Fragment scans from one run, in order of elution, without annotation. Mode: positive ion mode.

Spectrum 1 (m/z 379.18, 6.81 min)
109.0650 <15>,
119.0857 <17>,
145.1015 <19>,
157.1018 <15>,
171.1170 <20>,
199.1122 <17>,
213.1279 <17>,
255.1395 <20>,
269.0946 <17>,
283.1340 <15>,
301.1449 <20>,
315.1601 <25>,
319.1545 <21>,
333.1713 <17>,
343.1552 <20>,
361.1664 <39>,
361.2038 <17>,
379.1754 <100>

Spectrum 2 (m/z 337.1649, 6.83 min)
107.0856 <21>,
119.0857 <21>,
145.0863 <35>,
157.1013 <26>,
159.1172 <22>,
199.1119 <24>,
203.1072 <21>,
217.1229 <22>,
231.1384 <29>,
245.1539 <24>,
259.1330 <34>,
273.1490 <34>,
291.1591 <22>,
301.1434 <27>,
301.1802 <22>,
319.1540 <48>,
319.1901 <27>,
337.1634 <100>

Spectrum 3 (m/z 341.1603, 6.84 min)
149.0236 <51>,
167.0342 <5>,
193.0498 <100>,
203.1069 <3>,
235.0959 <4>,
253.1072 <34>,
255.0865 <21>,
279.1229 <76>,
323.1490 <3>

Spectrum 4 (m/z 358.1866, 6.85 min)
149.0236 <32>,
167.0342 <5>,
193.0499 <100>,
235.0963 <3>,
253.1073 <30>,
255.0866 <31>,
263.1279 <4>,
279.1229 <91>,
291.1230 <3>,
295.1534 <3>,
305.1389 <3>,
309.1330 <5>,
323.1491 <13>,
323.1859 <4>,
341.1601 <9>

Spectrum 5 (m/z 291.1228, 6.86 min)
121.0286 <100>,
121.0649 <8>,
123.0442 <20>,
135.0806 <22>,
171.0807 <10>,
183.0656 <7>,
185.0964 <5>,
189.0913 <10>,
197.0811 <9>,
203.1070 <5>,
213.0914 <16>,
215.1073 <4>,
217.0864 <26>,
231.1021 <20>,
241.0865 <5>,
245.1176 <25>,
259.0967 <17>,
291.1234 <7>

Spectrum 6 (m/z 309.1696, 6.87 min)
79.0545 <9>,
81.0338 <7>,
81.0702 <30>,
83.0494 <19>,
91.0544 <19>,
93.0700 <20>,
105.0700 <28>,
107.0857 <36>,
109.0650 <9>,
109.1014 <53>,
123.1170 <21>,
127.0391 <12>,
133.1013 <100>,
151.1120 <70>,
277.1436 <7>,
291.1590 <7>,
292.1259 <7>,
309.1679 <24>

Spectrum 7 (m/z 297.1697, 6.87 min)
107.0857 <21>,
119.0856 <22>,
123.0808 <17>,
133.1013 <17>,
135.0806 <18>,
149.0964 <18>,
159.1170 <17>,
177.0915 <19>,
177.1279 <23>,
191.1071 <22>,
205.1219 <23>,
219.1023 <21>,
219.1380 <20>,
223.1331 <100>,
237.1485 <20>,
261.1495 <19>,
279.1591 <22>,
297.1695 <19>

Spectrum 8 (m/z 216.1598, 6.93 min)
86.0966 <78>,
128.1071 <68>,
146.1177 <4>,
170.1178 <100>,
174.1491 <11>,
216.1597 <3>

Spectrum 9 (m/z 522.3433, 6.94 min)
81.0702 <3>,
91.0546 <2>,
93.0701 <4>,
95.0857 <3>,
107.0859 <3>,
109.0654 <3>,
110.0966 <52>,
133.1016 <2>,
135.0804 <2>,
165.0922 <2>,
416.3176 <7>,
434.3282 <13>,
486.3215 <4>,
504.3304 <15>,
522.3442 <100>

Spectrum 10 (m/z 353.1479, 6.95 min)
109.0648 <55>,
119.0858 <64>,
121.1011 <59>,
159.1169 <55>,
161.0964 <55>,
173.0961 <56>,
187.1122 <54>,
201.1275 <51>,
215.1069 <60>,
229.1235 <63>,
231.0862 <100>,
247.1332 <53>,
257.1189 <53>,
275.1292 <74>,
289.1444 <68>,
317.1762 <73>,
335.1502 <60>,
335.1871 <59>

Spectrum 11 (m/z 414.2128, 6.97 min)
135.0808 <27>,
204.1750 <33>,
217.1232 <26>,
241.1239 <29>,
259.1317 <35>,
273.1487 <32>,
287.1281 <35>,
301.1437 <71>,
315.1592 <39>,
319.1540 <55>,
329.1385 <40>,
333.1703 <57>,
347.1492 <57>,
351.1821 <27>,
361.1648 <49>,
365.1604 <60>,
379.1756 <100>,
397.1880 <41>

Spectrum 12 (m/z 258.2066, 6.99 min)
81.0701 <47>,
93.0700 <19>,
95.0857 <64>,
97.0649 <16>,
107.0857 <23>,
109.1013 <16>,
111.0806 <16>,
121.1014 <35>,
131.0857 <16>,
135.1170 <21>,
145.1013 <24>,
147.1170 <72>,
177.1641 <17>,
187.1484 <56>,
205.1591 <19>,
223.1696 <100>,
241.1800 <17>,
258.2037 <16>

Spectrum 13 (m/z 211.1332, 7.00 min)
81.0701 <4>,
99.0442 <4>,
107.0857 <11>,
109.0649 <4>,
109.1014 <6>,
115.0755 <4>,
119.0857 <16>,
121.1013 <5>,
123.0806 <12>,
123.1170 <11>,
133.1013 <8>,
135.1171 <5>,
147.1171 <29>,
151.1120 <100>,
165.1276 <9>,
175.1121 <12>,
193.1226 <22>,
211.1326 <10>

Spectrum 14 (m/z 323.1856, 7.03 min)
107.0855 <24>,
119.0859 <21>,
121.0648 <21>,
145.1015 <20>,
157.1018 <22>,
175.1116 <20>,
203.1073 <19>,
209.0812 <100>,
217.1226 <22>,
245.1171 <23>,
247.1330 <41>,
249.1122 <34>,
259.0855 <25>,
263.1281 <19>,
265.1438 <32>,
305.1377 <24>,
305.1744 <32>,
323.1840 <87>

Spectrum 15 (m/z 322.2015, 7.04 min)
83.0494 <3>,
87.0441 <4>,
101.0599 <3>,
111.0807 <3>,
112.1122 <3>,
115.0755 <10>,
121.0649 <14>,
124.0757 <6>,
138.0914 <4>,
154.1229 <6>,
220.1332 <5>,
286.1809 <3>,
290.1042 <3>,
304.1588 <3>,
304.1909 <28>,
305.1389 <5>,
305.1748 <3>,
322.2020 <100>

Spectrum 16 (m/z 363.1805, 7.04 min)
99.0077 <23>,
107.0856 <20>,
145.1011 <19>,
157.0497 <23>,
159.1171 <18>,
171.1169 <17>,
197.1325 <19>,
225.1280 <18>,
257.1533 <24>,
271.1703 <17>,
281.1544 <18>,
285.1488 <24>,
299.1646 <42>,
317.1751 <34>,
327.1595 <22>,
345.1700 <51>,
345.2076 <18>,
363.1801 <100>

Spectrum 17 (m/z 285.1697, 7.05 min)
89.0599 <40>,
91.0544 <5>,
99.0443 <5>,
105.0700 <7>,
107.0857 <22>,
109.0652 <6>,
109.1012 <5>,
121.1009 <5>,
123.0802 <5>,
133.0649 <6>,
133.0862 <13>,
135.0806 <100>,
147.0809 <5>,
161.0966 <8>,
175.0759 <6>,
179.1069 <30>,
207.1015 <6>,
207.1378 <5>

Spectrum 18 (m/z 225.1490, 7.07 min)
81.0701 <5>,
85.0650 <7>,
95.0856 <8>,
99.0442 <6>,
107.0857 <13>,
109.1013 <100>,
113.0598 <6>,
119.0857 <7>,
121.1013 <18>,
127.1119 <6>,
131.0857 <7>,
147.1170 <21>,
149.0963 <29>,
161.1328 <8>,
165.1276 <13>,
189.1276 <17>,
207.1382 <19>,
225.1487 <35>

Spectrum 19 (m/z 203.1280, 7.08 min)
79.0545 <8>,
81.0701 <7>,
83.0857 <20>,
93.0700 <7>,
97.1013 <77>,
107.0857 <29>,
125.0963 <100>,
130.0464 <5>,
135.0806 <23>,
139.0518 <10>,
148.0570 <3>,
153.0912 <18>,
157.1017 <7>,
157.1224 <8>,
161.0965 <3>,
171.1021 <3>,
189.1125 <3>,
203.1275 <35>

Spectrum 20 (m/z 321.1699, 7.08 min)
105.0701 <13>,
107.0857 <13>,
121.1015 <13>,
157.1014 <17>,
159.1171 <13>,
171.1168 <17>,
173.0959 <13>,
187.1115 <13>,
197.1331 <13>,
201.0908 <15>,
215.1063 <16>,
243.1379 <23>,
257.1536 <21>,
261.1480 <17>,
275.1650 <20>,
285.1488 <20>,
303.1593 <35>,
321.1690 <100>

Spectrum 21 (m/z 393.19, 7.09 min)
81.0702 <56>,
93.0701 <33>,
95.0856 <59>,
107.0857 <34>,
109.1015 <26>,
119.0856 <31>,
121.1015 <45>,
133.1015 <27>,
135.0804 <28>,
147.1173 <27>,
238.1076 <40>,
269.1545 <26>,
307.2542 <28>,
315.1597 <35>,
329.1794 <25>,
361.1660 <27>,
375.1816 <42>,
393.1908 <100>

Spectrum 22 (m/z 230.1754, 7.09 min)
85.0649 <4>,
88.1122 <16>,
111.0441 <7>,
115.0754 <3>,
170.1541 <79>,
198.1490 <100>,
230.1749 <5>

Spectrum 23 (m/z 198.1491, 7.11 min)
85.0650 <5>,
88.1123 <10>,
135.1172 <5>,
152.1434 <4>,
170.1543 <100>,
180.1379 <4>,
198.1492 <26>

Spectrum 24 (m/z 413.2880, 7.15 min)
81.0700 <20>,
95.0494 <23>,
95.0858 <26>,
101.0600 <24>,
105.0703 <20>,
107.0859 <20>,
109.0651 <19>,
119.0855 <30>,
133.1017 <23>,
135.0808 <19>,
145.1016 <26>,
149.0965 <18>,
157.1016 <19>,
159.1175 <19>,
161.0966 <23>,
171.1176 <19>,
378.1627 <25>,
413.2846 <100>

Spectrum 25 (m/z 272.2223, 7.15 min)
100.0758 <75>,
160.0972 <100>,
272.2219 <67>

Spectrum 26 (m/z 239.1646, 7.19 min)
101.0599 <12>,
105.0337 <4>,
119.0857 <4>,
121.1014 <24>,
123.0806 <100>,
133.1014 <4>,
137.0599 <4>,
139.1119 <6>,
145.1014 <3>,
153.0911 <4>,
161.0966 <4>,
161.1329 <4>,
163.1121 <11>,
179.1070 <6>,
181.1226 <10>,
203.1436 <5>,
221.1538 <5>,
239.1633 <7>

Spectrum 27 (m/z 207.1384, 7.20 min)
105.0700 <20>,
107.0857 <35>,
109.0650 <24>,
109.1014 <33>,
119.0857 <40>,
121.1014 <27>,
123.0806 <23>,
147.0807 <40>,
147.1171 <61>,
149.0965 <30>,
151.0757 <48>,
161.0964 <24>,
161.1329 <28>,
165.0913 <46>,
165.1276 <46>,
189.0913 <41>,
189.1275 <64>,
207.1379 <100>

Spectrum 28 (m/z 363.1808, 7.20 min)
95.0858 <18>,
107.0857 <15>,
119.0858 <18>,
145.1016 <16>,
157.1010 <18>,
171.1171 <17>,
183.1172 <18>,
239.1422 <15>,
243.1388 <17>,
257.1548 <17>,
281.1540 <16>,
285.1485 <21>,
299.1644 <35>,
317.1753 <22>,
327.1593 <22>,
331.1561 <16>,
345.1702 <45>,
363.1800 <100>

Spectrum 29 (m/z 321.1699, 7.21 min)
107.0856 <19>,
109.0650 <16>,
119.0857 <18>,
145.1015 <23>,
157.1015 <21>,
159.1170 <20>,
171.1172 <18>,
173.0965 <19>,
187.1121 <23>,
201.1273 <20>,
243.1368 <21>,
257.1542 <22>,
261.1491 <18>,
275.1648 <23>,
285.1493 <18>,
303.1594 <43>,
303.1959 <19>,
321.1693 <100>

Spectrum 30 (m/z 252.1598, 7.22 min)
121.0648 <3>,
149.0600 <100>,
179.0705 <25>,
220.1337 <99>

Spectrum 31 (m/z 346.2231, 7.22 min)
89.0599 <49>,
91.0542 <3>,
105.0700 <3>,
107.0857 <15>,
133.0651 <4>,
133.0861 <32>,
135.0806 <100>,
161.0964 <9>,
177.1125 <4>,
179.1069 <42>,
223.1333 <11>,
329.1965 <30>

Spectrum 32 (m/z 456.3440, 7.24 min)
99.0442 <11>,
100.1122 <22>,
101.0599 <14>,
111.0441 <12>,
131.0705 <14>,
170.1542 <62>,
182.1543 <25>,
198.1491 <91>,
209.1654 <14>,
210.1492 <100>,
228.1598 <11>,
242.1754 <18>,
259.2018 <32>,
297.2532 <14>,
337.2116 <18>,
369.2391 <19>,
424.3173 <20>,
456.3449 <64>

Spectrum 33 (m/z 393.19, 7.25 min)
81.0702 <25>,
105.0703 <26>,
107.0857 <28>,
109.0649 <26>,
119.0855 <29>,
123.0807 <25>,
133.1014 <31>,
157.1015 <26>,
187.1121 <24>,
213.1279 <23>,
255.1382 <25>,
269.1537 <25>,
297.1488 <34>,
343.1562 <29>,
357.1696 <31>,
361.1630 <27>,
375.1783 <31>,
393.1903 <100>

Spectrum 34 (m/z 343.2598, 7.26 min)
85.0650 <4>,
88.1123 <8>,
96.0808 <17>,
114.0915 <37>,
129.0911 <18>,
146.1178 <3>,
170.1542 <51>,
178.1228 <5>,
180.1383 <4>,
198.1491 <100>,
206.1178 <18>,
224.1284 <27>,
228.1596 <7>,
256.1546 <31>,
343.2599 <44>

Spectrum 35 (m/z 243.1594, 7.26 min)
81.0701 <8>,
83.0858 <11>,
93.0700 <13>,
95.0857 <12>,
109.0650 <15>,
109.1013 <7>,
123.0805 <9>,
123.1169 <7>,
133.1013 <14>,
137.0600 <9>,
151.0756 <13>,
151.1484 <12>,
155.0705 <17>,
179.1073 <12>,
179.1432 <46>,
183.1382 <8>,
207.1383 <23>,
225.1489 <100>

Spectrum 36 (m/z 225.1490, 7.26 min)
81.0702 <30>,
93.0700 <48>,
95.0857 <59>,
107.0857 <35>,
109.0649 <32>,
109.1014 <59>,
119.0856 <40>,
121.1015 <32>,
123.0806 <48>,
123.1171 <31>,
147.1172 <33>,
149.1328 <55>,
151.0755 <34>,
151.1485 <38>,
165.0912 <35>,
179.1433 <100>,
207.1383 <72>,
225.1492 <97>

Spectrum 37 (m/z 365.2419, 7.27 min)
93.0699 <12>,
109.0649 <12>,
119.0857 <15>,
145.1010 <12>,
157.1013 <13>,
171.1171 <13>,
199.1121 <14>,
241.1235 <13>,
259.1328 <15>,
285.2905 <20>,
287.1278 <13>,
287.1642 <15>,
301.1802 <16>,
319.1545 <13>,
329.1745 <13>,
347.1499 <22>,
347.1817 <20>,
365.2417 <100>

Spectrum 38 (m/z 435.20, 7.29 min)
81.0701 <15>,
95.0858 <18>,
99.0442 <24>,
101.0600 <14>,
105.0700 <24>,
107.0857 <21>,
109.0648 <21>,
119.0857 <20>,
121.1018 <16>,
123.0806 <15>,
133.1015 <18>,
135.0804 <19>,
173.0960 <16>,
203.1068 <16>,
293.1528 <16>,
371.1857 <18>,
417.1904 <18>,
435.2051 <100>

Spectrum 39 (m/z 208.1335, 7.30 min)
84.9599 <42>,
100.0758 <10>,
102.9704 <6>,
125.9864 <10>,
135.0442 <74>,
143.9970 <16>,
208.1335 <100>

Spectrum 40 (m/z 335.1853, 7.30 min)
107.0857 <21>,
109.0648 <17>,
119.0855 <19>,
147.1167 <16>,
159.1173 <19>,
171.1167 <20>,
173.0961 <17>,
187.1116 <22>,
215.1077 <20>,
229.0974 <18>,
243.1383 <24>,
257.1533 <24>,
271.1682 <21>,
289.1798 <18>,
299.1643 <24>,
317.1386 <22>,
317.1751 <50>,
335.1846 <100>

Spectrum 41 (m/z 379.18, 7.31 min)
107.0858 <59>,
119.0857 <63>,
121.1018 <61>,
133.1009 <60>,
145.1018 <61>,
171.1171 <62>,
173.0963 <62>,
227.1431 <65>,
241.1225 <67>,
301.1445 <77>,
315.1597 <77>,
319.1547 <68>,
333.1706 <64>,
343.1563 <63>,
343.1905 <61>,
347.1495 <71>,
361.1625 <100>,
361.2033 <68>

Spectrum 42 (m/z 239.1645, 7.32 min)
85.0649 <3>,
105.0336 <100>,
109.1013 <51>,
113.0598 <16>,
127.1119 <3>,
147.1170 <8>,
163.0756 <87>,
179.1432 <8>,
221.1539 <22>,
239.1644 <60>

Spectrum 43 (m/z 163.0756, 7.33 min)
105.0337 <100>,
163.0756 <32>

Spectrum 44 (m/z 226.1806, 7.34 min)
81.0701 <28>,
83.0857 <25>,
93.0700 <11>,
95.0856 <24>,
97.0649 <7>,
97.1013 <17>,
100.0757 <6>,
107.0856 <21>,
111.0805 <8>,
121.1013 <18>,
124.1122 <8>,
163.1483 <38>,
173.1327 <11>,
180.1749 <81>,
181.1588 <12>,
198.1854 <11>,
208.1698 <13>,
226.1805 <100>

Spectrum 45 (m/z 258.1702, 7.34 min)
93.0702 <7>,
95.0857 <5>,
97.0650 <4>,
107.0860 <4>,
109.1013 <4>,
111.0807 <24>,
135.1170 <22>,
139.0756 <72>,
151.1486 <8>,
153.1277 <9>,
163.1119 <5>,
169.0858 <4>,
195.1384 <100>,
198.1499 <6>,
209.1174 <7>,
223.1335 <31>,
231.1593 <6>,
241.1439 <52>

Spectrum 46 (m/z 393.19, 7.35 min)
105.0701 <18>,
107.0858 <18>,
109.0649 <19>,
119.0855 <18>,
133.1015 <18>,
145.1017 <17>,
157.1018 <22>,
199.1124 <22>,
213.0909 <16>,
255.1387 <16>,
269.1538 <24>,
297.1488 <22>,
315.1599 <18>,
343.1539 <19>,
357.1705 <21>,
361.1691 <22>,
375.1788 <37>,
393.1903 <100>

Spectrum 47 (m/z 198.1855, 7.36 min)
81.0700 <27>,
83.0857 <62>,
86.0602 <13>,
93.0702 <29>,
95.0858 <21>,
97.0650 <14>,
97.1013 <42>,
100.0757 <22>,
107.0857 <39>,
111.0806 <18>,
114.0916 <21>,
121.1014 <36>,
135.1170 <24>,
149.0963 <25>,
163.1485 <77>,
170.1539 <30>,
181.1586 <45>,
198.1855 <100>

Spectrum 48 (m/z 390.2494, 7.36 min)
87.0442 <5>,
89.0599 <58>,
91.0546 <4>,
105.0702 <5>,
107.0857 <18>,
133.0649 <5>,
133.0861 <34>,
135.0806 <100>,
161.0965 <13>,
163.1122 <5>,
177.1130 <9>,
179.1070 <50>,
198.1493 <5>,
223.1326 <11>,
291.0874 <4>,
323.1499 <6>,
373.1647 <4>,
373.2223 <21>

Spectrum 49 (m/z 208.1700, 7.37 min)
84.9599 <100>,
102.9704 <13>,
120.9809 <4>,
125.9864 <23>,
135.0443 <3>,
143.9970 <32>,
167.1070 <7>

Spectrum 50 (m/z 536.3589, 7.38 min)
81.0703 <3>,
89.0598 <7>,
93.0702 <3>,
95.0488 <2>,
97.0651 <2>,
105.0704 <2>,
109.0653 <2>,
109.1013 <2>,
110.0966 <53>,
121.1012 <2>,
133.0858 <2>,
135.0809 <3>,
159.1172 <5>,
430.3324 <5>,
448.3435 <11>,
500.3390 <3>,
518.3486 <13>,
536.3596 <100>

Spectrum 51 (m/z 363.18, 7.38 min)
81.0700 <13>,
93.0701 <13>,
95.0855 <13>,
107.0857 <15>,
109.0649 <14>,
133.1015 <13>,
157.1013 <13>,
183.1167 <13>,
229.1225 <17>,
257.1538 <17>,
271.1695 <16>,
285.1488 <19>,
299.1643 <23>,
303.1592 <13>,
317.1758 <16>,
327.1590 <15>,
345.1700 <38>,
363.1791 <100>

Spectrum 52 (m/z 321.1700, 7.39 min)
81.0702 <18>,
83.0494 <42>,
107.0857 <44>,
109.0649 <20>,
125.0963 <51>,
141.0911 <33>,
145.1019 <19>,
159.1173 <19>,
187.1123 <18>,
201.1272 <18>,
215.1432 <18>,
243.1385 <22>,
257.1535 <22>,
261.1481 <23>,
275.1647 <20>,
285.1489 <18>,
303.1594 <47>,
321.1695 <100>

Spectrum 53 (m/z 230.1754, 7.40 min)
81.0700 <4>,
93.0699 <6>,
95.0855 <4>,
97.0648 <7>,
107.0855 <8>,
121.1011 <3>,
135.1168 <37>,
145.1012 <4>,
152.1434 <19>,
153.1274 <24>,
163.1117 <8>,
170.1539 <7>,
180.1382 <10>,
198.1488 <100>

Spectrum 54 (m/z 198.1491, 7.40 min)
79.0545 <11>,
81.0701 <15>,
93.0700 <24>,
95.0856 <14>,
97.0649 <20>,
100.0758 <11>,
107.0857 <30>,
109.1013 <9>,
111.0806 <10>,
111.1169 <12>,
114.0915 <10>,
135.1169 <83>,
152.1436 <76>,
153.1276 <38>,
163.1120 <10>,
170.1542 <17>,
180.1384 <13>,
198.1491 <100>

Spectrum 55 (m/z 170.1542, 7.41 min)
79.0545 <7>,
81.0702 <20>,
83.0858 <16>,
86.0603 <14>,
93.0700 <17>,
95.0857 <23>,
97.0650 <31>,
100.0758 <24>,
107.0858 <24>,
109.1014 <11>,
111.0806 <14>,
111.1170 <28>,
114.0916 <19>,
128.1436 <9>,
135.1170 <66>,
138.0373 <21>,
153.1277 <70>,
170.1542 <100>

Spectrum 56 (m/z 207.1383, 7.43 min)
95.0492 <12>,
105.0700 <32>,
109.0651 <13>,
119.0858 <17>,
121.0650 <12>,
121.1013 <12>,
123.0806 <9>,
133.0650 <32>,
133.1014 <10>,
147.0805 <14>,
147.1172 <19>,
149.0963 <14>,
151.0756 <46>,
161.1329 <12>,
165.1276 <17>,
179.1434 <17>,
189.1275 <25>,
207.1382 <100>

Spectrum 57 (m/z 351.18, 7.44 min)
107.0859 <29>,
119.0858 <23>,
121.1015 <24>,
123.0805 <28>,
133.1012 <26>,
157.1011 <30>,
159.0808 <45>,
171.1170 <26>,
173.0966 <22>,
175.1118 <25>,
201.0920 <23>,
273.1489 <39>,
287.1646 <34>,
305.1754 <23>,
315.1588 <29>,
333.1696 <52>,
333.2076 <29>,
351.1792 <100>

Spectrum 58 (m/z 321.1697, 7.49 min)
91.0543 <41>,
107.0856 <16>,
119.0861 <15>,
133.1016 <17>,
145.1013 <16>,
157.1015 <17>,
159.1167 <16>,
173.0957 <15>,
215.1434 <17>,
229.1234 <15>,
243.1380 <20>,
257.1541 <22>,
261.1499 <15>,
275.1638 <18>,
285.1482 <14>,
289.1434 <15>,
303.1590 <40>,
321.1690 <100>

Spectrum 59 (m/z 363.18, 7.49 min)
81.0702 <17>,
95.0857 <15>,
107.0858 <19>,
119.0856 <20>,
145.1009 <17>,
159.1175 <15>,
173.1324 <22>,
243.1374 <17>,
257.1537 <15>,
285.1490 <17>,
299.1645 <25>,
303.1592 <17>,
317.1749 <21>,
327.1590 <19>,
331.1538 <18>,
345.1696 <38>,
345.2072 <17>,
363.1795 <100>

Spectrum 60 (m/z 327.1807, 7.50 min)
81.0701 <4>,
95.0857 <4>,
97.0650 <30>,
149.0961 <4>,
161.0966 <4>,
167.1070 <5>,
175.0756 <5>,
188.9232 <6>,
189.0916 <4>,
193.0862 <9>,
207.1016 <10>,
235.0967 <8>,
253.1069 <9>,
263.1644 <100>,
281.1759 <4>,
291.1591 <31>,
309.1698 <42>,
327.1826 <20>

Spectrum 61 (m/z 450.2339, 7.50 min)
83.0494 <8>,
87.0443 <4>,
89.0600 <9>,
101.0598 <4>,
111.0443 <13>,
117.0547 <7>,
143.0858 <6>,
155.0705 <97>,
173.0813 <20>,
217.1071 <16>,
355.1526 <6>,
369.1697 <6>,
387.1805 <7>,
389.1814 <11>,
397.2007 <7>,
415.1743 <10>,
415.2139 <9>,
433.2082 <100>

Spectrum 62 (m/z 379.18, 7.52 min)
93.0700 <73>,
107.0856 <79>,
109.0649 <70>,
119.0857 <73>,
133.1015 <74>,
157.1015 <85>,
173.0967 <66>,
187.1123 <66>,
199.1122 <66>,
255.1384 <97>,
269.1545 <66>,
273.1488 <93>,
301.1436 <87>,
319.1545 <100>,
333.1708 <67>,
347.1469 <91>,
361.1660 <77>,
361.2035 <83>

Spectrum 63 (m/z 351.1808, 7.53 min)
81.0701 <30>,
95.0857 <37>,
109.1015 <32>,
121.1011 <28>,
135.0806 <28>,
157.1012 <29>,
171.1174 <33>,
173.0967 <30>,
185.1331 <27>,
199.1117 <34>,
259.1317 <32>,
273.1490 <38>,
287.1649 <33>,
305.1740 <32>,
315.1599 <39>,
319.1543 <28>,
333.1695 <54>,
351.1798 <100>

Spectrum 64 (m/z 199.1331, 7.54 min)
79.0545 <9>,
81.0701 <9>,
93.0700 <15>,
95.0856 <4>,
105.0701 <20>,
107.0857 <94>,
109.0649 <27>,
111.0442 <7>,
121.1013 <100>,
125.0962 <5>,
131.0857 <11>,
139.1120 <9>,
149.0963 <92>,
167.1069 <25>,
181.1225 <26>

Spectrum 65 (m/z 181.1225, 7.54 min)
79.0545 <13>,
91.0544 <3>,
93.0700 <21>,
105.0701 <23>,
107.0857 <97>,
121.1013 <100>,
123.0806 <3>,
125.0598 <4>,
131.0857 <6>,
149.0963 <52>,
163.1119 <6>,
181.1224 <15>

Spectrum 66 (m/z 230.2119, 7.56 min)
81.0702 <28>,
83.0858 <34>,
93.0701 <16>,
95.0857 <37>,
97.0650 <18>,
97.1013 <43>,
107.0857 <21>,
111.0806 <18>,
111.1170 <17>,
121.1013 <49>,
125.0963 <19>,
135.1170 <35>,
139.1120 <18>,
177.1641 <100>,
195.1746 <55>,
198.1491 <18>,
212.2012 <29>,
230.2119 <15>

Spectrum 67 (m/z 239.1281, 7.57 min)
105.0337 <100>,
117.0548 <27>,
123.0807 <3>,
149.0600 <55>,
163.0757 <37>,
163.1120 <5>,
179.1069 <4>,
197.1175 <4>,
239.1277 <5>

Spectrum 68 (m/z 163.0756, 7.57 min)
105.0337 <100>,
105.0700 <4>,
107.0857 <3>,
121.1016 <3>,
133.0287 <3>,
135.0443 <3>,
145.1014 <13>,
163.0757 <38>

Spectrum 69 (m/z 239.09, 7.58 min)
105.0337 <100>,
117.0548 <42>,
149.0600 <88>,
163.0757 <6>

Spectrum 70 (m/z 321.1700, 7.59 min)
93.0700 <15>,
107.0856 <15>,
121.1013 <21>,
133.1012 <19>,
145.1015 <15>,
159.1172 <17>,
161.0964 <16>,
173.0967 <16>,
179.1071 <15>,
201.1274 <15>,
243.1364 <21>,
257.1542 <25>,
261.1499 <16>,
275.1653 <22>,
285.1490 <16>,
303.1592 <46>,
303.1956 <16>,
321.1691 <100>

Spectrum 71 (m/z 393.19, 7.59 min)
81.0702 <15>,
95.0858 <16>,
107.0858 <13>,
119.0858 <16>,
133.1015 <13>,
145.1015 <14>,
199.1123 <13>,
201.0915 <13>,
255.1383 <13>,
269.1541 <16>,
297.1488 <15>,
315.1600 <15>,
329.1755 <21>,
333.1701 <15>,
343.1545 <21>,
361.1657 <15>,
375.1802 <24>,
393.1898 <100>

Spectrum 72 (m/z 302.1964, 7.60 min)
81.0702 <29>,
95.0856 <27>,
97.0650 <54>,
99.0442 <69>,
99.0805 <35>,
101.0599 <95>,
107.0857 <55>,
109.0650 <35>,
113.0598 <22>,
121.1013 <21>,
123.0806 <49>,
125.0963 <65>,
127.0755 <67>,
149.0964 <23>,
167.1070 <100>,
253.1438 <38>,
261.0737 <63>,
285.1700 <26>

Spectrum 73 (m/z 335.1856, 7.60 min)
81.0701 <28>,
93.0698 <25>,
95.0857 <30>,
119.0858 <31>,
133.1015 <35>,
145.1013 <28>,
155.0709 <39>,
156.1024 <29>,
159.1169 <36>,
171.1170 <31>,
173.1325 <26>,
229.1227 <25>,
271.1706 <27>,
299.1653 <27>,
299.2017 <29>,
317.1763 <57>,
317.2121 <33>,
335.1855 <100>

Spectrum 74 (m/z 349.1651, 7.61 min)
107.0857 <19>,
133.1012 <19>,
145.1013 <20>,
151.0759 <17>,
159.1168 <17>,
195.1168 <24>,
229.1238 <18>,
243.1385 <21>,
257.1525 <17>,
271.1339 <17>,
285.1489 <24>,
285.1846 <19>,
289.1437 <21>,
303.1591 <21>,
313.1810 <18>,
331.1540 <30>,
331.1911 <38>,
349.1635 <100>

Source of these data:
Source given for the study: environmental samples
Mass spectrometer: Q Exactive
Preparation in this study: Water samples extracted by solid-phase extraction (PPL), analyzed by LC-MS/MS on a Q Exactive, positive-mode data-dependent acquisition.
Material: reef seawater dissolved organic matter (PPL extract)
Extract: solid-phase extraction (PPL)
Setting: coral reef, Moorea
Dataset: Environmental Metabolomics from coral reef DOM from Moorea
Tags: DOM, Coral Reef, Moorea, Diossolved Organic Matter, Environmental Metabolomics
